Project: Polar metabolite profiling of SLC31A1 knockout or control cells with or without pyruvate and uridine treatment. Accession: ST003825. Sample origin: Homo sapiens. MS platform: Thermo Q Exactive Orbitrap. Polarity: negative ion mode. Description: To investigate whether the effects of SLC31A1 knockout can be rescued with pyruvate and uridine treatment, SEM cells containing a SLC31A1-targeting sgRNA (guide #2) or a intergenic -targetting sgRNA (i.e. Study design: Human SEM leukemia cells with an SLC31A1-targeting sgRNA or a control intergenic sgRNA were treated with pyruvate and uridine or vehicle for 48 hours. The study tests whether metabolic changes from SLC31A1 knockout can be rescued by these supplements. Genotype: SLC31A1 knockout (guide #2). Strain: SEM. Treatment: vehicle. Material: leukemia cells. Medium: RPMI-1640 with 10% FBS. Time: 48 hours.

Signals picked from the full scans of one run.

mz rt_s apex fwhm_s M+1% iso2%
96.970 182 1.4e5 33 - -
177.997 182 1.3e5 21 - -
427.179 182 1.3e5 4 - -
153.959 182 1.2e5 7 - -
111.020 182 1.1e5 15 - -
164.035 182 9.4e4 6 - -
672.910 182 9.1e4 12 - -
152.971 184 1.2e6 47 - -
117.019 184 9.0e5 22 - -
161.009 184 6.6e5 16 - -
290.979 184 5.4e5 24 - -
94.996 184 3.3e5 13 - -
85.029 184 3.1e5 49 - -
184.952 184 2.6e5 10 - -
276.980 184 1.6e5 16 - -
155.989 184 1.0e5 7 - -
124.991 185 1.2e6 13 - -
154.015 185 5.6e5 29 - -
448.920 185 2.7e5 16 - -
414.919 185 2.3e5 22 - -
171.030 185 1.9e5 18 - -
173.009 185 1.3e5 9 - -
212.003 185 1.2e5 9 - -
173.018 185 1.2e5 7 - -
426.986 186 3.4e5 3 - -
135.030 187 1.3e6 25 - -
89.024 187 1.1e6 18 - -
430.930 187 8.3e5 40 18 -
120.009 187 4.9e5 71 - -
169.014 187 4.7e5 16 - -
886.859 187 3.0e5 10 - -
106.996 187 2.9e5 13 - -
179.056 187 2.1e5 13 - -
149.043 187 1.7e5 12 - -
136.990 187 1.3e5 9 - -
340.954 188 8.7e5 26 - -
426.891 188 5.2e5 13 - -
392.987 188 2.5e5 31 - -
552.935 188 1.5e5 11 - -
396.998 188 7.7e5 27 - -
367.971 188 7.5e5 30 - -
133.051 188 2.4e5 10 - -
83.991 188 2.1e5 4 - -
118.030 188 2.0e5 64 - -
293.952 188 2.0e5 9 - -
82.996 188 1.6e5 13 - -
854.888 190 1.2e6 16 32 35
366.978 190 1.1e6 29 - -
184.970 190 3.9e5 10 - -
322.981 190 3.7e5 31 - -
148.024 190 3.2e5 61 - -
427.171 190 2.5e5 17 - -
106.736 190 2.4e5 19 - -
125.997 190 2.3e5 12 - -
169.008 190 2.3e5 4 - -
87.045 190 2.1e5 18 - -
269.030 190 2.0e5 9 - -
145.051 190 2.0e5 6 - -
113.960 190 1.7e5 12 - -
151.000 190 1.6e5 13 - -
126.020 190 1.6e5 34 - -
247.072 190 1.5e5 3 - -
341.957 190 1.4e5 10 - -
144.959 190 1.4e5 12 - -
136.994 191 1.0e6 88 - -
153.007 191 5.1e5 22 - -
167.959 191 2.4e5 15 - -
263.955 191 1.3e5 4 - -
341.099 191 1.2e5 21 - -
187.965 191 1.1e5 12 - -
94.996 193 5.9e5 6 - -
152.985 193 4.7e5 6 - -
384.944 193 4.3e5 13 - -
178.985 193 4.1e5 12 - -
229.954 193 3.5e5 16 - -
190.970 193 2.8e5 13 - -
844.898 193 2.6e5 7 - -
183.078 193 2.0e5 21 - -
127.968 193 2.0e5 10 - -
140.971 193 1.9e5 7 - -
228.051 193 1.8e5 10 - -
520.963 194 7.8e5 16 - -
426.999 194 6.0e5 22 - -
150.986 194 6.6e5 32 - -
165.997 194 3.3e5 70 - -
126.990 194 2.4e5 13 - -
195.004 195 7.3e5 79 - -
383.950 195 4.4e5 15 - -
230.962 195 3.0e5 5 - -
153.988 197 1.1e6 7 - -
257.873 197 1.1e6 4 - -
167.989 197 8.2e5 46 - -
114.968 197 7.7e5 21 - -
394.879 197 3.7e5 6 - -
416.947 197 3.6e5 9 - -
290.957 197 3.0e5 16 - -
108.003 197 3.0e5 6 - -
339.084 197 2.5e5 7 - -
83.991 197 2.3e5 6 - -
268.046 198 3.5e5 9 - -
619.961 198 3.4e5 11 63 -
175.025 198 1.6e6 119 - -
291.957 198 1.3e6 27 - -
105.019 198 7.0e5 177 - -
255.062 198 4.6e5 10 - -
187.960 198 4.4e5 19 - -
76.970 198 3.6e5 108 - -
823.916 200 1.4e6 13 - -
73.029 200 9.7e5 15 - -
230.947 200 9.0e5 22 - -
812.924 200 6.8e5 9 - -
243.985 200 6.4e5 6 - -
139.963 200 5.8e5 21 - -
92.014 200 4.2e5 18 - -
220.019 201 9.3e5 8 - -
154.995 201 9.2e5 15 - -
136.004 201 7.4e5 16 - -
353.975 201 6.4e5 8 - -
82.996 201 4.9e5 6 - -
394.765 202 9.9e5 6 - -
396.022 202 7.6e5 12 - -
153.988 203 1.1e6 9 - -
127.972 203 7.5e5 25 - -
156.966 203 7.4e5 24 - -
94.996 204 1.6e6 13 - -
394.750 204 1.2e6 6 - -
302.966 204 4.2e5 17 - -
125.997 206 6.0e5 6 - -
258.099 207 5.3e5 6 - -
339.962 207 1.4e6 9 - -
123.009 207 1.4e6 15 - -
206.990 207 9.2e5 6 - -
262.984 208 1.3e6 10 - -
153.988 209 1.4e6 6 - -
189.992 209 1.0e6 9 - -
153.007 209 7.8e5 6 - -
319.970 209 7.1e5 6 - -
340.954 210 6.8e5 7 - -
168.046 210 7.5e5 7 - -
399.961 210 6.5e5 8 - -
87.996 212 1.3e6 7 - -
200.984 212 1.3e6 6 - -
241.974 212 7.3e5 14 - -
205.974 213 1.4e6 12 - -
824.912 213 1.3e6 16 - -
173.007 213 9.8e5 21 - -
147.015 213 8.7e5 7 - -
87.996 215 9.3e5 7 - -
307.023 216 1.4e6 10 - -
396.022 216 1.1e6 10 - -
197.977 216 1.4e6 12 - -
188.984 216 1.2e6 6 - -
228.008 216 1.1e6 19 - -
140.051 217 7.3e5 10 - -
258.025 220 1.4e6 9 - -
618.958 222 1.6e6 18 - -
122.007 222 1.3e6 7 - -
201.002 222 1.3e6 10 - -
275.013 222 1.1e6 6 - -
243.986 223 1.5e6 7 - -
175.025 223 1.1e6 7 - -
123.009 223 8.3e5 9 - -
302.015 223 7.9e5 10 - -
257.938 225 1.6e6 15 - -
176.984 225 1.3e6 7 - -
228.997 225 8.4e5 11 - -
154.003 226 1.6e6 15 - -
150.990 226 1.2e6 6 - -
108.003 226 1.0e6 34 - -
78.906 226 9.6e5 7 - -
141.985 226 8.8e5 6 - -
178.987 228 9.0e5 9 - -
394.740 229 1.2e6 4 - -
80.965 229 8.6e5 6 - -
112.987 231 1.6e6 12 - -
201.002 231 1.6e6 21 - -
138.942 231 1.1e6 26 - -
310.977 231 1.0e6 9 - -
258.026 232 1.7e6 22 - -
243.990 232 1.2e6 22 - -
379.008 232 9.7e5 6 - -
261.229 233 4.9e5 6 - -
168.046 234 1.4e6 7 - -
305.978 234 1.0e6 13 - -
395.051 235 1.5e6 7 - -
140.990 235 1.4e6 15 - -
122.007 235 1.2e6 7 - -
167.988 235 1.1e6 12 - -
246.969 235 9.2e5 4 - -
259.096 235 7.8e5 8 - -
156.001 237 1.4e6 12 - -
88.106 237 1.1e6 10 - -
294.961 237 1.0e6 17 - -
178.988 238 1.1e6 6 - -
396.022 239 1.4e6 12 - -
198.014 240 1.4e6 7 - -
382.966 240 1.4e6 10 - -
153.990 240 1.1e6 7 - -
78.906 240 1.0e6 7 - -
154.994 241 1.5e6 7 - -
